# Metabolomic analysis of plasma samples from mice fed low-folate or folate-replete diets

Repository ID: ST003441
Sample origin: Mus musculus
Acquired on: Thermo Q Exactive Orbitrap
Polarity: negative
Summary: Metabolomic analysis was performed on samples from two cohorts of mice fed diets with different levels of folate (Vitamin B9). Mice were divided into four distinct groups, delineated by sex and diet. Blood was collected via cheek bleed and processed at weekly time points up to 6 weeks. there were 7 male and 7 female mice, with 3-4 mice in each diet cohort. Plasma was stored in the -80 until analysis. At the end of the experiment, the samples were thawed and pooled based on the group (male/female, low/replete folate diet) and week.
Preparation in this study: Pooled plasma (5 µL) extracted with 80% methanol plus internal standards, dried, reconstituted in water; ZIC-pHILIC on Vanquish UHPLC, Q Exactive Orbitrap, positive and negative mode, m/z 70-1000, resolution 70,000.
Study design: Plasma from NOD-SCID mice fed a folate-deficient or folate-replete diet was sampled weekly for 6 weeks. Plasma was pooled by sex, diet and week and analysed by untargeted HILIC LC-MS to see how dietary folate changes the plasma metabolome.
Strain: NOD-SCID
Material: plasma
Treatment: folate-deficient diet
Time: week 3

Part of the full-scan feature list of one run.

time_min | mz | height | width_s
6.46 | 455.026 | 4.5e4 | 18
6.46 | 142.982 | 4.2e4 | 11
6.46 | 256.060 | 4.0e4 | 9
6.46 | 241.109 | 3.7e4 | 29
6.46 | 224.093 | 3.6e4 | 113
6.46 | 81.046 | 3.4e4 | 95
6.46 | 181.088 | 3.3e4 | 149
6.46 | 197.013 | 3.1e4 | 18
6.48 | 379.979 | 1.9e5 | 21
6.48 | 265.095 | 1.4e5 | 17
6.48 | 241.039 | 9.5e4 | 21
6.48 | 419.012 | 4.6e4 | 97
6.48 | 89.026 | 4.0e4 | 17
6.48 | 227.932 | 3.7e4 | 19
6.48 | 440.874 | 3.7e4 | 22
6.48 | 135.971 | 3.2e4 | 96
6.50 | 357.215 | 1.8e5 | 21
6.50 | 408.091 | 1.0e5 | 18
6.50 | 379.045 | 4.7e4 | 18
6.50 | 484.994 | 4.0e4 | 21
6.50 | 403.045 | 3.4e4 | 15
6.50 | 380.131 | 3.2e4 | 16
6.52 | 352.107 | 4.9e4 | 35
6.54 | 310.097 | 1.2e5 | 15
6.54 | 392.127 | 9.2e4 | 22
6.54 | 253.050 | 7.7e4 | 14
6.54 | 337.143 | 4.0e4 | 22
6.54 | 309.120 | 3.2e4 | 19
6.56 | 265.057 | 1.4e5 | 24
6.56 | 414.237 | 5.0e4 | 28
6.56 | 281.032 | 4.0e4 | 27
6.56 | 360.124 | 3.9e4 | 26
6.56 | 387.226 | 3.5e4 | 21
6.56 | 861.555 | 3.2e4 | 20
6.56 | 172.062 | 3.1e4 | 45
6.58 | 147.030 | 1.7e5 | 18
6.58 | 201.114 | 1.6e5 | 22
6.58 | 322.010 | 1.4e5 | 28
6.58 | 316.111 | 6.1e4 | 18
6.58 | 260.162 | 5.6e4 | 17
6.58 | 331.030 | 5.1e4 | 13
6.58 | 414.109 | 3.7e4 | 17
6.60 | 232.925 | 3.0e5 | 26
6.60 | 328.024 | 1.0e5 | 17
6.60 | 233.925 | 5.5e4 | 22
6.60 | 134.973 | 3.7e4 | 17
6.62 | 495.120 | 1.9e5 | 23
6.62 | 348.088 | 1.6e5 | 21
6.62 | 185.057 | 8.0e4 | 13
6.62 | 182.013 | 5.5e4 | 12
6.62 | 411.091 | 5.2e4 | 25
6.62 | 160.062 | 4.8e4 | 28
6.62 | 483.295 | 4.8e4 | 24
6.62 | 229.156 | 3.7e4 | 25
6.64 | 467.142 | 3.5e4 | 19
6.64 | 173.540 | 3.3e4 | 10
6.66 | 175.025 | 5.3e4 | 13
6.66 | 310.903 | 4.5e4 | 25
6.66 | 234.922 | 3.8e4 | 19
6.66 | 140.979 | 3.5e4 | 19
6.68 | 317.996 | 9.3e4 | 11
6.68 | 289.141 | 8.6e4 | 35
6.68 | 343.993 | 5.6e4 | 11
6.68 | 496.123 | 4.8e4 | 21
6.68 | 395.974 | 4.5e4 | 11
6.68 | 320.897 | 4.1e4 | 15
6.68 | 264.061 | 3.7e4 | 13
6.68 | 194.058 | 3.6e4 | 11
6.68 | 343.065 | 3.2e4 | 15
6.70 | 126.020 | 3.5e5 | 14
6.70 | 292.768 | 1.2e5 | 149
6.70 | 142.051 | 5.3e4 | 22
6.70 | 127.052 | 4.5e4 | 21
6.70 | 859.539 | 3.9e4 | 46
6.70 | 298.762 | 3.7e4 | 60
6.70 | 421.970 | 3.7e4 | 8
6.72 | 242.079 | 3.5e5 | 14
6.72 | 340.105 | 1.3e5 | 14
6.72 | 132.030 | 9.1e4 | 15
6.72 | 82.030 | 6.8e4 | 15
6.72 | 465.305 | 6.7e4 | 53
6.72 | 141.067 | 5.3e4 | 18
6.72 | 93.001 | 3.5e4 | 142
6.72 | 167.054 | 3.1e4 | 114
6.74 | 461.161 | 3.5e4 | 71
6.75 | 79.957 | 1.1e5 | 8
6.75 | 180.053 | 9.7e4 | 14
6.75 | 249.008 | 6.7e4 | 15
6.75 | 185.869 | 5.6e4 | 149
6.75 | 315.076 | 5.3e4 | 18
6.75 | 367.152 | 4.6e4 | 11
6.77 | 301.006 | 1.3e5 | 18
6.77 | 308.078 | 1.2e5 | 13
6.79 | 294.766 | 1.9e5 | 150
6.79 | 207.831 | 1.9e5 | 116
6.79 | 376.935 | 1.5e5 | 15
6.79 | 131.035 | 1.2e5 | 14
6.79 | 298.957 | 1.1e5 | 15
6.79 | 344.017 | 8.5e4 | 14
6.79 | 134.028 | 8.3e4 | 11
6.79 | 299.990 | 6.2e4 | 14
6.79 | 203.042 | 4.6e4 | 15
6.79 | 163.006 | 4.4e4 | 9
6.79 | 404.980 | 3.9e4 | 13
6.79 | 325.185 | 3.8e4 | 27
6.79 | 222.099 | 3.3e4 | 13
6.81 | 223.009 | 3.2e5 | 15
6.81 | 367.038 | 2.1e5 | 9
6.81 | 130.051 | 8.5e4 | 20
6.81 | 265.148 | 8.0e4 | 81
6.81 | 199.098 | 7.3e4 | 58
6.81 | 246.067 | 5.6e4 | 6
6.81 | 266.039 | 5.4e4 | 15
6.81 | 201.035 | 5.2e4 | 12
6.81 | 303.120 | 5.1e4 | 18
6.81 | 224.028 | 5.0e4 | 21
6.81 | 83.014 | 4.5e4 | 19
6.81 | 294.102 | 4.5e4 | 8
6.81 | 336.080 | 3.5e4 | 11
6.81 | 311.170 | 3.3e4 | 27
6.81 | 91.040 | 3.1e4 | 51
6.83 | 335.116 | 2.0e5 | 11
6.83 | 247.064 | 1.8e5 | 9
6.83 | 199.038 | 1.5e5 | 14
6.83 | 79.957 | 1.3e5 | 11
6.83 | 125.991 | 1.3e5 | 12
6.83 | 116.036 | 1.1e5 | 17
6.83 | 318.997 | 1.1e5 | 15
6.83 | 202.969 | 9.7e4 | 12
6.83 | 289.017 | 8.3e4 | 13
6.83 | 74.025 | 7.8e4 | 18
6.83 | 203.054 | 7.1e4 | 13
6.83 | 229.033 | 6.4e4 | 14
6.83 | 201.018 | 5.2e4 | 14
6.83 | 149.010 | 4.9e4 | 155
6.83 | 334.120 | 4.8e4 | 9
6.83 | 231.124 | 4.1e4 | 21
6.83 | 353.127 | 4.0e4 | 8
6.83 | 207.069 | 3.9e4 | 13
6.83 | 374.088 | 3.4e4 | 12
6.83 | 219.019 | 3.4e4 | 17
6.83 | 159.078 | 3.1e4 | 18
6.85 | 101.025 | 3.0e5 | 14
6.85 | 291.090 | 2.9e5 | 11
6.85 | 173.057 | 1.9e5 | 15
6.85 | 387.078 | 1.1e5 | 9
6.85 | 374.150 | 9.8e4 | 13
6.85 | 145.051 | 9.7e4 | 17
6.85 | 290.094 | 7.5e4 | 9
6.85 | 196.073 | 6.4e4 | 15
6.85 | 285.046 | 5.7e4 | 13
6.85 | 203.068 | 5.6e4 | 18
6.85 | 349.113 | 4.5e4 | 11
6.85 | 311.043 | 3.8e4 | 8
6.85 | 111.045 | 3.4e4 | 25
6.85 | 224.888 | 3.2e4 | 5
6.87 | 93.046 | 3.2e5 | 13
6.87 | 345.013 | 3.1e5 | 15
6.87 | 113.025 | 2.7e5 | 15
6.87 | 300.987 | 2.1e5 | 15
6.87 | 267.035 | 1.8e5 | 17
6.87 | 124.996 | 1.4e5 | 11
6.87 | 222.013 | 7.9e4 | 14
6.87 | 116.929 | 6.1e4 | 66
6.87 | 71.014 | 5.9e4 | 21
6.87 | 125.025 | 5.6e4 | 17
6.87 | 172.992 | 5.5e4 | 13
6.87 | 366.995 | 4.9e4 | 15
6.87 | 378.964 | 4.7e4 | 15
6.87 | 225.969 | 4.7e4 | 14
6.87 | 241.010 | 4.5e4 | 14
6.87 | 431.105 | 4.3e4 | 7
6.87 | 277.145 | 4.1e4 | 142
6.87 | 239.093 | 4.1e4 | 133
6.87 | 365.137 | 3.9e4 | 15
6.87 | 413.094 | 3.4e4 | 6
6.87 | 256.094 | 3.2e4 | 12
6.89 | 156.031 | 2.7e5 | 21
6.89 | 278.125 | 1.4e5 | 15
6.89 | 296.764 | 1.1e5 | 64
6.89 | 234.935 | 1.0e5 | 18
6.89 | 158.083 | 5.2e4 | 17
6.89 | 174.017 | 4.6e4 | 13
6.89 | 173.094 | 4.3e4 | 20
6.89 | 125.029 | 3.8e4 | 8
6.89 | 160.992 | 3.7e4 | 13
6.89 | 155.072 | 3.5e4 | 152
6.91 | 369.062 | 1.5e5 | 11
6.91 | 122.976 | 8.1e4 | 87
6.91 | 167.035 | 7.4e4 | 14
6.91 | 185.022 | 5.9e4 | 13
6.91 | 159.018 | 4.5e4 | 12
6.91 | 174.041 | 3.2e4 | 59
6.91 | 97.030 | 3.0e4 | 20
6.93 | 236.932 | 6.9e4 | 18
6.93 | 183.042 | 6.0e4 | 14
6.93 | 231.051 | 5.5e4 | 21
6.93 | 179.002 | 4.1e4 | 13
6.95 | 265.045 | 2.0e5 | 14
6.95 | 102.020 | 1.5e5 | 14
